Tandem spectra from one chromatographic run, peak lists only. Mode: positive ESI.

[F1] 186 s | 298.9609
229.0146	50.3
218.9566	23.8
211.0039	100.0
208.9428	6.6
200.9448	34.6
192.9933	49.7
172.9141	5.4
98.9840	4.7
90.0467	3.8

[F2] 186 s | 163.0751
163.0751	100.0
145.0647	33.1
137.1263	4.4
125.9867	3.3
121.9573	5.8
121.0646	39.5
119.9750	7.2
117.0693	5.7
106.0365	3.9
105.0333	96.9
101.9641	15.2
100.9667	5.5
100.9563	7.2
99.9694	5.4
98.9606	3.4
89.0596	40.5
85.0282	19.3
84.9594	25.1
83.0854	5.7
82.0137	3.9
73.0281	7.8
69.0334	4.0
64.0868	3.0
59.0491	3.9
57.0701	24.0
55.0543	17.1

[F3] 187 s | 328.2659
286.2176	7.4
169.1328	28.8
144.1015	5.8
117.0722	4.7
98.9840	100.0
93.0368	4.7
75.0259	72.8
70.0649	35.4

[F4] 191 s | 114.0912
114.0912	100.0
98.0963	7.2
97.0647	3.8
96.0805	4.7
86.0961	1.0
79.0541	7.3
73.0648	2.8
72.9370	5.4
69.0698	9.2
68.0493	0.5
67.0543	2.5
62.0238	0.5
58.0653	14.5

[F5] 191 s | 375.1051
155.0465	28.2
127.0153	44.7
98.9840	100.0

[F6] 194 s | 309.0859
155.0465	20.6
127.0153	39.0
98.9840	100.0

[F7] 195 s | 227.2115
227.2117	7.0
199.2167	7.3
163.9400	7.2
145.9542	5.3
145.9297	6.3
129.1383	28.9
128.9507	2.8
127.9792	2.7
113.9634	100.0
101.9646	6.8
98.9840	3.3
96.9609	2.1
72.9368	11.1

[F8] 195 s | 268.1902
226.9771	19.6
195.1014	97.6
177.0908	74.6
165.1243	4.5
161.0958	6.0
155.9783	5.2
115.1229	50.7
114.0911	100.0
113.9636	31.2
103.1367	4.7
98.9842	34.1
75.1016	5.1
72.9607	8.4

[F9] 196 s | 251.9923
233.0812	7.2
229.8865	5.3
210.9342	6.4
164.0783	6.0
163.0757	8.4
152.0468	7.6
151.9845	4.8
150.0264	6.7
149.0234	66.4
120.0568	100.0
105.0330	5.5
101.0594	6.8
98.9839	8.2
97.9912	6.3
59.0493	9.8
56.9649	29.4

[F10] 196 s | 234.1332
218.1105	10.0
217.1069	100.0
207.0320	2.2
199.0968	9.1
193.9303	16.8
189.0209	13.1
181.0863	2.6
176.1064	2.2
173.0807	62.8
170.9136	2.8
163.0051	3.5
156.0740	2.1
155.0701	39.1
144.9948	2.7
126.9720	3.5
121.9577	11.1
111.0439	20.6
106.0364	2.3
105.0334	35.8
101.0596	2.1
83.0489	7.1
57.0700	2.5
56.9648	2.8

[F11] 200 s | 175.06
160.1122	6.2
158.0025	15.2
157.0493	95.5
157.0132	4.6
139.0753	3.9
139.0023	49.1
133.0493	84.6
129.0913	3.4
129.0180	88.8
120.0806	4.9
115.9644	4.2
115.0388	100.0
111.0439	5.3
111.0075	69.9
109.8789	3.2
106.9915	24.4
105.0182	25.8
97.0646	6.1
87.0075	37.3
78.9970	16.0
69.0335	3.5
68.9971	44.4
60.0849	2.9
51.9717	2.7

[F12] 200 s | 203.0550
157.0492	5.4
157.0130	7.0
140.0055	4.1
139.0024	100.0
133.0494	2.5
130.9664	6.8
129.0182	2.7
128.9505	3.8
115.0390	3.2
113.9637	9.5
111.0076	26.8
99.9690	2.5
96.9610	3.4
72.9370	2.4
68.9971	13.2

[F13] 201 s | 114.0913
114.0912	100.0
98.0963	7.1
97.0647	4.8
96.0806	5.8
79.0541	8.4
73.0647	3.9
72.9370	6.0
72.0806	0.6
69.0699	12.0
68.0492	1.2
67.0542	2.2
59.0492	0.5
58.0653	14.2
55.0544	1.2

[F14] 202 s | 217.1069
217.1064	58.4
199.0960	9.2
198.1846	4.0
174.0839	5.0
173.0807	92.3
156.0731	2.1
155.0700	100.0
153.0182	5.4
127.0750	4.7
111.1171	7.0
111.0439	53.5
101.0596	9.4
83.0490	25.9
69.0699	10.6
55.0543	4.2

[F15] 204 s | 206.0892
188.1117	3.4
182.8116	3.1
162.9681	3.9
162.8796	3.3
150.0266	16.6
149.0231	100.0
141.9584	4.3
129.0541	7.3
120.9803	3.5
115.9640	5.6
113.9634	6.3
87.0439	4.7
84.9595	4.4
73.0647	38.4
57.0700	6.7
56.9648	23.0

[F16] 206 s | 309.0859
289.2946	3.4
155.0465	27.2
140.8463	3.0
127.0152	32.3
125.8755	3.2
98.9840	100.0
94.0087	4.2

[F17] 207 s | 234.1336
218.1110	7.5
217.1067	100.0
216.1227	2.1
207.0309	2.8
199.0971	10.3
193.9299	6.0
189.0203	10.6
174.0842	2.3
173.0806	57.5
163.0053	6.5
155.0702	40.5
144.9944	2.6
126.9720	5.9
121.9577	8.4
116.9635	2.3
111.0441	20.2
105.0335	25.3
101.0594	7.6
100.1117	2.9
84.9591	2.3
83.0488	7.1
56.9648	2.2

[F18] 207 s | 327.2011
277.8722	3.6
233.0367	5.7
133.0857	4.1
103.8978	3.3
98.9841	100.0
91.9466	3.6
89.0595	14.2
88.9367	3.1
75.0261	25.1
59.9681	2.9

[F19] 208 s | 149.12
132.0035	23.7
131.0488	4.8
130.9663	11.8
122.0189	6.6
121.0283	39.0
113.9634	4.5
105.0330	8.2
104.0087	9.7
93.0333	4.8
89.9398	5.3
87.0438	4.8
84.9594	2.2
74.0679	2.3
73.0647	100.0
72.9369	4.0
65.0385	4.5
59.0493	58.7

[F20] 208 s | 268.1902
241.9827	7.4
231.8255	7.0
214.8145	7.5
195.1011	100.0
177.0912	66.2
115.1228	33.9
114.0912	16.9
113.9637	38.2
98.9839	35.3
72.9608	8.2
50.9749	5.0

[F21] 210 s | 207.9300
166.1527	3.5
125.9863	20.1
97.0652	3.0
84.9596	100.0
74.0682	3.7
73.0647	59.1
73.0282	2.9
59.0493	34.5
57.0701	3.5
55.9345	3.9

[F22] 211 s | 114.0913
114.0912	100.0
98.0963	8.2
97.0646	4.4
96.0806	5.9
95.0852	1.0
79.0541	8.2
73.0647	2.4
72.9370	5.0
69.0698	10.5
67.0542	2.3
58.0653	17.0

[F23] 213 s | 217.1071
217.1064	56.2
199.0966	6.6
183.1016	7.7
174.0838	5.8
173.0807	78.5
165.0910	4.0
156.0734	5.2
155.0700	100.0
153.0180	2.1
127.0747	3.8
111.1166	6.6
111.0439	54.4
101.0597	12.1
89.0594	4.6
85.0645	3.3
83.0852	2.2
83.0490	23.5
69.0698	11.4
55.0542	5.1

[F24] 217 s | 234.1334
218.1113	6.1
217.1277	3.3
217.1067	100.0
207.0321	3.0
199.0968	10.7
193.9308	6.6
189.0202	13.1
176.1074	3.0
173.0808	57.1
163.0047	2.8
155.0702	43.8
144.9943	2.4
126.9717	2.3
121.9576	6.7
113.9637	2.1
111.0438	20.6
105.0334	30.2
101.0595	6.2
100.1119	3.9
84.9596	3.4
83.0490	8.0
56.9650	2.4

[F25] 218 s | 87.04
87.0439	99.8
79.9438	2.6
79.0698	2.5
74.9535	2.6
72.9370	2.9
70.0652	41.1
70.0124	5.3
69.0334	46.4
68.0060	2.6
62.0855	2.3
61.0074	7.7
56.9650	100.0

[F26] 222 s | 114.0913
114.0912	100.0
98.0963	6.5
97.0647	4.8
96.0806	5.0
95.0855	0.5
86.0963	0.6
79.0542	7.3
73.0648	3.6
72.9370	6.4
69.0699	10.5
68.0494	0.5
67.0542	2.4
58.0653	15.7
55.0543	0.5

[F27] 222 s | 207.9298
189.1644	5.3
179.0333	4.9
161.2048	4.8
125.9860	17.1
105.9350	5.0
103.1346	4.0
101.0598	7.6
95.0491	7.2
87.0635	3.9
84.9595	100.0
73.9448	6.8
73.0648	66.7
59.0493	46.4
55.9346	7.8

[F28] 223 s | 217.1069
217.1065	60.5
199.0956	5.8
183.1012	9.1
174.0839	3.6
173.0806	76.3
165.0906	3.6
156.0737	4.6
155.0700	100.0
127.0752	3.5
111.1164	4.2
111.0439	47.2
101.0596	11.8
89.0593	3.8
83.0490	21.5
69.0698	10.7
55.0543	4.2

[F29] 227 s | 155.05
127.0153	4.9
113.9635	39.5
109.1009	5.7
98.9840	100.0
95.0855	4.8
81.0697	2.5
72.9370	19.0
67.0543	3.2

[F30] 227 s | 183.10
183.1013	4.4
165.0911	4.8
159.9694	2.2
141.9585	43.4
137.0959	4.7
127.9792	5.4
125.0595	3.2
123.0803	4.3
113.9636	100.0
105.0334	3.8
99.0440	3.7
98.9841	4.9
97.9687	30.6
95.0855	2.9
95.0489	2.6
72.9371	11.2
69.0334	4.2
56.9424	5.1

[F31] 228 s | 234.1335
218.1107	7.5
217.1067	100.0
207.0319	3.0
199.0964	6.9
193.9301	6.0
189.0208	10.6
173.0807	56.8
163.0047	6.7
155.0697	41.7
126.9717	6.7
121.9576	8.1
116.9633	2.3
111.0437	24.2
105.0332	11.5
101.0593	7.0
100.1120	3.0
83.0489	4.0
56.9647	2.1

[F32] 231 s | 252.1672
163.0749	12.2
152.0469	9.4
150.0263	10.1
149.0232	70.0
121.0603	9.2
120.0569	100.0
105.0333	11.3
101.0594	10.1
97.9913	10.2
91.9208	5.6
72.9376	5.7
63.9830	5.2
61.9430	4.5
59.0492	12.6
56.9648	35.8

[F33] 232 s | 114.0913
114.0913	100.0
98.0964	6.8
97.0647	4.5
96.0807	5.1
86.0963	0.6
79.0542	8.0
73.0647	4.8
72.9371	6.6
72.0806	0.5
69.0699	12.3
68.0495	0.6
67.0542	2.0
59.0492	1.1
58.0653	14.8

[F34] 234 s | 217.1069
217.1064	51.0
199.0959	6.2
183.1013	8.8
174.0839	4.3
173.0806	81.6
165.0905	4.2
156.0735	4.3
155.0700	100.0
143.1175	4.0
143.0699	3.6
129.0695	2.1
127.0751	3.4
115.0387	2.1
111.1164	4.7
111.0439	49.1
101.0595	7.8
97.0282	2.1
89.0592	4.7
86.0963	6.2
85.0645	3.3
83.0490	21.8
69.0699	11.7
55.0542	4.8

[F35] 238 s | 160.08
141.9584	12.4
136.0421	3.2
133.0646	11.5
127.9791	4.7
118.0317	23.2
117.9595	2.2
117.0699	2.7
113.9635	100.0
97.9686	22.7
95.0855	4.9
92.0524	13.6
90.9475	2.6
75.0260	15.6
72.9370	14.0
56.9424	7.3
55.9345	2.0

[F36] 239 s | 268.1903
196.1053	5.7
195.1010	100.0
177.0909	84.5
163.0752	8.4
159.1520	5.8
113.9635	24.6
98.9838	10.7
72.9610	6.7

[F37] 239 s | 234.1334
218.1109	8.3
217.1068	100.0
207.0308	3.2
199.0968	7.0
193.9299	3.9
189.0209	9.3
174.0843	2.4
173.0807	59.2
163.0052	2.8
156.0735	2.2
155.0701	40.3
126.9715	2.9
121.9577	7.7
111.0440	24.4
105.0333	16.2
101.0594	3.2
100.1119	2.9
83.0488	3.9

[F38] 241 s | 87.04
87.0438	81.5
70.0650	44.5
70.0123	7.4
69.0335	33.5
61.0073	6.5
59.0489	4.1
56.9650	100.0

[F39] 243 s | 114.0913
114.0913	100.0
98.0963	6.0
97.0647	4.5
96.0806	5.2
81.0701	0.7
79.0542	6.8
73.0648	2.2
72.9370	5.6
69.0699	9.0
68.0494	1.0
67.0542	1.7
58.0653	12.7

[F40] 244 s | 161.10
141.9591	3.2
136.0428	4.2
134.0680	5.1
133.0647	69.4
129.0549	2.7
125.9860	14.2
119.0852	3.1
119.0311	3.5
118.0316	33.8
117.9791	21.6
117.0701	5.4
116.9718	5.6
115.9637	9.2
114.9652	12.1
114.9560	12.3
113.9636	52.7
109.1016	2.9
101.0597	9.3
99.9689	41.3
98.9614	20.3
97.9687	12.1
92.0526	18.8
84.9596	100.0
75.0259	27.9
74.0418	3.0
72.9370	10.8
57.9350	3.4
56.9424	4.1

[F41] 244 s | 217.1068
217.1066	60.7
199.0963	7.7
174.0838	5.0
173.0806	76.5
156.0735	6.2
155.0700	100.0
127.0752	2.1
111.1166	3.8
111.0438	49.6
101.0595	11.6
89.0594	2.1
83.0490	24.7
69.0699	9.3
55.0542	5.5

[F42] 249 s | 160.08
141.9582	9.8
136.0424	3.6
133.0644	12.5
127.9792	5.8
118.0317	21.6
117.0699	2.2
113.9635	100.0
101.0593	2.4
97.9686	23.9
95.0853	2.5
92.0524	8.7
75.0259	15.8
74.0418	3.0
72.9370	14.1
56.9424	8.1

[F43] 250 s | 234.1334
218.1099	6.7
217.1067	100.0
207.0312	2.2
199.0966	9.8
189.0211	9.5
173.0806	52.1
163.0050	3.6
155.0700	36.8
144.9941	2.4
126.9717	2.8
121.9575	2.2
111.0439	19.4
105.0334	12.2
101.0594	5.8
100.1120	3.7
83.0490	5.9

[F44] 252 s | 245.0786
191.1965	9.2
163.0750	11.2
154.9663	12.2
144.0549	7.5
131.9507	7.4
130.9662	100.0
128.9505	33.5
114.9711	13.1
113.9635	8.5
113.9406	7.6
112.9554	11.7
96.9607	44.9
70.9581	6.0
55.9345	7.4
54.0502	5.5
54.0069	5.4

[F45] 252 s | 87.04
87.0440	84.5
70.9803	3.2
70.0651	42.3
70.0125	5.2
69.0336	26.0
68.8995	2.8
61.0073	5.6
56.9650	100.0

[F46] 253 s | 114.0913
114.0912	100.0
98.0963	5.2
97.0647	3.7
96.0806	4.7
79.0541	6.8
73.0646	1.9
72.9370	6.4
72.0806	1.0
69.0699	9.8
67.0541	1.6
58.0653	10.5

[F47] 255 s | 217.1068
217.1066	54.2
199.0958	9.1
198.1850	5.2
174.0843	4.4
173.0806	82.2
156.0736	5.1
155.0701	100.0
129.0697	2.2
111.1167	7.0
111.0439	51.4
101.0597	10.6
89.0594	4.0
83.0490	24.5
69.0699	11.2
55.0544	2.2

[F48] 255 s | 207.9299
162.0245	4.7
125.9863	30.5
105.9349	4.8
101.0593	6.3
84.9596	100.0
73.9447	5.9
73.0647	63.4
72.9368	4.9
59.0493	51.4
57.9904	3.2
55.9345	5.6

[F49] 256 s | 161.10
141.9581	6.4
134.0685	2.6
133.0647	50.3
125.9862	9.0
119.9567	2.1
119.0855	2.7
118.0317	29.7
117.9796	21.4
117.0698	9.1
116.9718	8.4
115.9637	7.4
114.9650	8.8
114.9560	11.7
113.9635	56.7
101.0594	9.1
99.9689	28.5
98.9610	13.5
97.9685	10.5
92.0524	15.2
84.9596	100.0
75.0260	21.6
72.9369	6.6
57.9348	2.0
56.9423	8.6

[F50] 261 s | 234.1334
218.1109	9.0
217.1067	100.0
207.0308	2.6
199.0970	6.9
193.9298	3.2
189.0203	11.6
179.1062	2.9
173.0808	53.1
163.0053	7.3
155.0700	39.7
153.0179	2.1
126.9719	6.4
121.9575	3.5
113.9633	2.4
111.0439	22.1
108.9612	2.6
105.0334	11.0
101.0594	7.9
100.1120	6.7
83.0489	5.7

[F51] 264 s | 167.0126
149.9525	2.8
149.0450	6.2
149.0235	8.6
142.9669	5.7
126.9720	5.4
126.9555	2.8
125.9856	5.0
125.9642	3.5
124.9561	3.6
121.1008	4.6
113.9405	2.7
111.0205	7.6
109.0646	2.5
108.9611	4.9
107.0854	5.5
105.9628	13.9
93.0697	3.0
85.9452	3.9
84.9596	100.0
73.0647	13.5
59.0491	4.7

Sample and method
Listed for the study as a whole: Bacteria, Fungi
Acquired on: Q Exactive Plus
Sample: material: surface swab extract (ethanol) of wetted wood coupon; extract: ethanol swab extract; method: reverse phase LC-MS/MS, Q Exactive Plus
Study: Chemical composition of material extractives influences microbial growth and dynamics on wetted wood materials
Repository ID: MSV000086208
